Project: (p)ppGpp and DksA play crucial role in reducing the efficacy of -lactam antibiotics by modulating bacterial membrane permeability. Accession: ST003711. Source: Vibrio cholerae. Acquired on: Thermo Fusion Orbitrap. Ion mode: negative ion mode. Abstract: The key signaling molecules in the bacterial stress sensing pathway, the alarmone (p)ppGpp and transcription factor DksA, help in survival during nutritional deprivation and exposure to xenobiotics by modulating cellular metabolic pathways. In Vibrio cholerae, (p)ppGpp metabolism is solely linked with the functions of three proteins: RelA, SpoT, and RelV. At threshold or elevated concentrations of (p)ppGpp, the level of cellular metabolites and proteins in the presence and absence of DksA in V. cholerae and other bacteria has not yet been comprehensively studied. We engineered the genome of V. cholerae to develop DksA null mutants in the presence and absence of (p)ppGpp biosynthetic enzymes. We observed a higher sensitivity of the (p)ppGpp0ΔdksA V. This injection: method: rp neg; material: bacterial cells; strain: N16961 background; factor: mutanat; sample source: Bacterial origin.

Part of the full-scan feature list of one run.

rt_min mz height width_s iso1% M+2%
1.17 409.0517 2.3e4 18 - -
1.17 445.9818 2.2e4 14 - -
1.17 482.0309 2.2e4 14 - -
1.17 363.0479 1.8e4 9 - -
1.17 709.1143 1.8e4 7 - -
1.17 506.9734 1.7e4 9 - -
1.17 348.8593 1.6e4 78 - -
1.17 512.9605 1.5e4 14 - -
1.17 286.0172 1.5e4 7 - -
1.17 186.0187 1.4e4 7 - -
1.17 430.0384 1.3e4 9 - -
1.17 242.8876 1.2e4 21 - -
1.17 490.9785 1.2e4 11 - -
1.17 371.0919 1.1e4 12 - -
1.17 694.1032 1.0e4 7 - -
1.17 476.0139 8.5e3 9 - -
1.17 447.0286 8.4e3 11 - -
1.17 452.0203 7.2e3 9 - -
1.17 447.9811 6.8e3 12 - -
1.17 731.0965 6.7e3 14 - -
1.17 493.9865 6.7e3 11 - -
1.17 715.1014 6.3e3 12 - -
1.17 434.9442 5.6e3 11 - -
1.17 444.0238 5.4e3 12 - -
1.17 117.9357 5.3e3 142 - -
1.17 499.0210 5.2e3 12 - -
1.17 554.8336 4.9e3 14 - -
1.17 540.9608 4.9e3 14 - -
1.17 485.9740 4.9e3 11 - -
1.17 430.0173 4.8e3 14 - -
1.17 504.0129 3.9e3 11 - -
1.17 104.9284 3.7e3 12 - -
1.17 486.9842 3.6e3 11 - -
1.20 221.0668 1.7e4 9 - -
1.20 257.0435 1.5e4 7 - -
1.20 133.0154 1.2e4 7 - -
1.20 269.0757 1.2e4 12 - -
1.20 318.1307 6.5e3 9 - -
1.20 185.0567 6.2e3 19 - -
1.20 462.0252 5.7e3 12 - -
1.20 163.9287 5.4e3 69 - -
1.20 311.8520 5.4e3 73 - -
1.20 466.0147 5.2e3 9 - -
1.20 434.0301 4.6e3 11 - -
1.26 82.9717 3.3e4 27 - -
1.26 204.9935 3.1e4 9 - -
1.26 223.9181 3.0e4 9 - -
1.26 218.9823 2.9e4 9 - -
1.26 283.9294 2.7e4 9 - -
1.26 190.9496 2.6e4 9 - -
1.26 458.0697 2.3e4 7 - -
1.26 431.0336 2.2e4 18 - -
1.26 229.9525 1.9e4 9 - -
1.26 301.9345 1.9e4 9 - -
1.26 148.9800 1.6e4 7 - -
1.26 224.9993 1.6e4 9 - -
1.26 171.9468 1.4e4 7 - -
1.26 103.9201 1.3e4 78 - -
1.26 176.9983 1.3e4 12 - -
1.26 250.9371 1.3e4 9 - -
1.26 273.9007 1.2e4 7 - -
1.26 130.0508 1.2e4 48 - -
1.26 98.9557 1.1e4 87 - -
1.26 225.9152 1.1e4 9 - -
1.26 254.9761 9.9e3 7 - -
1.26 217.8834 9.3e3 9 - -
1.26 240.9083 9.3e3 7 - -
1.26 350.8744 9.0e3 7 - -
1.26 275.8977 4.9e3 7 - -
1.29 189.9570 2.3e4 9 - -
1.29 118.9267 1.4e4 168 - -
1.29 369.9219 1.1e4 9 - -
1.29 283.0550 6.3e3 11 - -
1.29 116.9207 6.1e3 80 - -
1.29 114.0195 5.9e3 73 - -
1.29 135.0300 5.4e3 11 - -
1.29 156.8947 4.4e3 23 - -
1.32 362.8755 1.0e4 124 - -
1.32 439.0965 9.5e3 16 - -
1.32 166.0509 4.7e3 11 - -
1.32 149.0243 4.2e3 46 - -
1.35 369.0219 2.2e4 21 - -
1.35 115.0035 1.6e4 12 - -
1.35 118.0508 1.4e4 12 - -
1.35 148.0436 7.9e3 7 - -
1.35 159.8867 4.3e3 25 - -
1.35 161.9135 3.6e3 27 - -
1.35 188.8614 3.3e3 32 - -
1.38 234.0620 2.1e4 14 - -
1.38 284.9579 1.9e4 7 - -
1.38 307.8562 1.4e4 55 - -
1.38 197.8898 1.3e4 50 - -
1.38 267.9552 1.2e4 7 - -
1.38 101.9408 1.0e4 173 - -
1.38 286.8605 1.0e4 7 - -
1.38 328.0588 8.7e3 11 - -
1.38 133.0505 7.0e3 11 - -
1.38 325.0891 5.3e3 7 - -
1.38 700.0779 4.9e3 12 - -
1.38 168.8870 4.7e3 35 - -
